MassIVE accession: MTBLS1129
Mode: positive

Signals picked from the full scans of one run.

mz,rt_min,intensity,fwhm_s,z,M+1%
256.951,10.70,3.8e3,10,-,-
56.966,10.70,3.4e3,14,-,-
260.925,10.70,2.0e4,11,-,-
237.907,10.70,5.5e3,4,-,-
257.979,10.71,3.7e3,2,-,-
372.868,10.71,3.3e3,10,-,-
297.875,10.71,7.0e3,13,-,-
237.910,10.71,5.2e3,8,-,-
168.024,10.71,3.4e3,14,-,-
223.990,10.73,3.2e3,4,-,-
165.046,10.73,4.2e3,23,2,20
191.942,10.74,4.5e3,8,-,-
215.924,10.74,3.3e3,5,-,-
273.955,10.74,5.7e3,4,-,-
257.975,10.74,3.2e3,5,-,-
131.969,10.75,7.2e3,8,-,-
185.116,10.75,4.5e3,20,-,-
171.992,10.75,1.3e4,21,-,-
236.939,10.75,8.3e3,10,-,-
102.013,10.75,3.0e3,59,-,-
191.940,10.78,4.2e3,35,-,-
226.955,10.78,2.9e3,8,-,-
241.884,10.79,3.1e3,5,-,-
218.974,10.81,1.0e4,26,-,-
279.913,10.81,2.8e3,3,-,-
302.926,10.81,6.2e3,20,-,-
273.955,10.82,5.6e3,3,-,-
279.910,10.82,2.7e3,4,-,-
236.939,10.82,7.4e3,8,-,-
279.092,10.84,6.3e3,20,-,-
272.929,10.85,3.3e3,4,-,-
166.469,10.85,2.8e3,7,-,-
248.900,10.86,4.8e3,42,-,-
261.898,10.87,4.1e3,15,-,-
195.960,10.89,3.6e3,8,-,-
272.933,10.89,3.1e3,11,-,-
234.946,10.89,4.6e3,3,-,-
288.920,10.89,2.7e3,20,-,-
318.899,10.90,7.3e3,26,-,-
199.976,10.90,3.5e3,26,-,-
239.966,10.90,3.2e3,6,-,-
210.936,10.90,2.9e3,30,-,-
114.074,10.91,7.4e3,21,-,-
334.870,10.91,5.1e3,24,-,-
259.895,10.92,7.3e3,27,-,-
175.535,10.93,2.8e3,34,2,23
279.910,10.93,2.7e3,10,-,-
307.904,10.94,4.3e3,52,-,-
277.870,10.94,3.5e3,4,-,-
246.861,10.94,2.7e3,6,-,-
155.990,10.94,4.3e3,4,-,-
287.888,10.95,1.7e4,25,-,-
166.470,10.95,3.9e3,23,-,-
273.951,10.95,6.4e3,3,-,-
234.949,10.95,5.4e3,3,-,-
195.958,10.95,3.9e3,6,-,-
152.996,10.95,3.1e3,37,-,-
157.464,10.95,2.7e3,11,-,-
236.942,10.96,6.7e3,3,-,-
88.953,11.00,1.8e4,1,-,-
88.023,11.00,1.0e4,2,-,-
350.836,11.00,7.7e3,2,-,-
77.038,11.00,6.3e3,1,-,-
365.364,11.00,4.5e3,2,-,-
480.796,11.00,3.8e3,2,-,-
216.951,11.00,3.1e3,2,-,-
200.995,11.01,1.0e4,34,-,-
111.970,11.01,9.0e3,22,-,-
234.949,11.01,5.5e3,2,-,-
323.878,11.01,4.4e3,36,-,-
336.909,11.01,3.8e3,33,-,-
325.915,11.01,3.1e3,39,-,-
202.998,11.01,2.8e3,23,-,-
236.939,11.02,7.1e3,25,-,-
112.956,11.02,6.1e3,31,-,-
295.880,11.02,3.4e3,34,-,-
219.899,11.03,4.7e3,2,-,-
261.898,11.03,3.9e3,4,-,-
277.870,11.03,3.2e3,2,-,-
145.956,11.05,4.4e3,35,-,-
272.929,11.08,2.8e3,4,-,-
193.928,11.08,2.7e3,37,-,-
195.960,11.08,4.3e3,8,-,-
247.891,11.08,3.4e3,20,-,-
279.096,11.09,4.6e3,2,-,-
142.965,11.10,1.0e4,8,-,-
261.898,11.10,3.8e3,8,-,-
277.870,11.11,3.2e3,3,-,-
236.073,11.12,1.8e4,2,-,-
276.895,11.13,6.1e3,15,-,-
219.899,11.13,4.3e3,3,-,-
155.976,11.13,3.9e3,3,-,-
277.867,11.13,3.2e3,2,-,-
305.900,11.14,4.3e3,29,-,-
234.946,11.14,4.5e3,3,-,-
142.971,11.17,9.3e3,3,-,-
234.949,11.19,4.0e3,4,-,-
355.041,11.20,3.9e3,49,1,29
155.977,11.20,3.8e3,10,-,-
218.977,11.21,5.4e3,3,-,-
234.946,11.24,3.5e3,3,-,-
259.895,11.27,4.1e3,15,-,-
219.899,11.27,3.7e3,4,-,-
279.910,11.27,3.3e3,13,-,-
220.169,11.27,2.8e3,7,1,19
261.898,11.29,3.5e3,9,-,-
273.951,11.31,9.9e3,24,-,-
279.907,11.31,3.3e3,3,-,-
260.922,11.33,3.5e3,4,-,-
176.971,11.35,3.2e3,19,-,-
218.974,11.36,4.4e3,4,-,-
279.910,11.36,3.5e3,4,-,-
191.940,11.36,3.5e3,9,-,-
237.074,11.37,3.3e3,23,-,-
220.023,11.37,3.4e3,20,-,-
191.944,11.38,3.3e3,3,-,-
273.955,11.41,9.7e3,3,-,-
273.951,11.42,9.9e3,4,-,-
231.904,11.42,3.0e3,6,-,-
130.016,11.42,2.7e3,4,-,-
279.907,11.43,3.2e3,4,-,-
247.891,11.43,2.7e3,3,-,-
236.942,11.44,6.0e3,4,-,-
220.026,11.44,3.2e3,4,-,-
142.974,11.45,1.0e4,19,-,-
272.933,11.46,2.9e3,5,-,-
220.166,11.47,3.2e3,3,-,-
129.980,11.47,3.0e3,2,-,-
167.551,11.47,2.7e3,12,-,-
231.907,11.48,3.0e3,3,-,-
260.925,11.49,3.2e3,8,-,-
88.952,11.50,2.0e4,1,-,-
77.039,11.50,1.5e4,1,-,-
198.940,11.50,1.2e4,1,-,-
273.955,11.50,1.1e4,13,-,-
220.876,11.50,8.9e3,1,-,-
88.022,11.50,8.7e3,1,-,-
350.836,11.50,8.5e3,2,-,-
280.097,11.50,7.2e3,2,-,-
231.910,11.50,6.8e3,10,-,-
368.848,11.50,6.1e3,3,-,-
192.943,11.50,3.9e3,1,-,-
317.054,11.50,3.6e3,7,-,-
216.951,11.50,3.2e3,1,-,-
236.942,11.51,5.5e3,14,-,-
218.977,11.54,4.1e3,8,-,-
279.907,11.54,3.0e3,5,-,-
220.166,11.56,3.2e3,2,-,-
218.974,11.57,4.1e3,3,-,-
261.898,11.59,3.2e3,15,-,-
231.904,11.60,3.2e3,7,-,-
129.981,11.61,3.0e3,2,-,-
184.001,11.62,3.1e3,17,-,-
112.956,11.65,3.1e3,6,-,-
185.559,11.67,2.9e3,39,-,-
220.023,11.67,3.5e3,13,-,-
273.951,11.71,9.8e3,3,-,-
145.001,11.71,3.1e3,34,-,-
219.896,11.71,3.0e3,4,-,-
218.977,11.72,3.8e3,4,-,-
220.169,11.73,3.2e3,3,-,-
325.915,11.73,2.7e3,21,-,-
236.942,11.74,5.5e3,2,-,-
219.899,11.75,2.8e3,4,-,-
255.945,11.77,6.8e3,5,-,-
216.089,11.79,2.8e3,5,-,-
218.974,11.79,3.5e3,6,-,-
112.978,11.80,2.7e3,3,-,-
220.166,11.83,3.2e3,5,-,-
185.558,11.86,2.8e3,3,-,-
236.939,11.86,4.7e3,7,-,-
231.907,11.88,3.4e3,8,-,-
279.907,11.88,3.2e3,9,-,-
218.977,11.88,3.1e3,2,-,-
241.979,11.88,2.9e3,2,-,-
220.169,11.88,3.1e3,6,-,-
255.945,11.90,6.7e3,3,-,-
241.979,11.94,3.4e3,3,-,-
231.904,11.96,3.4e3,4,-,-
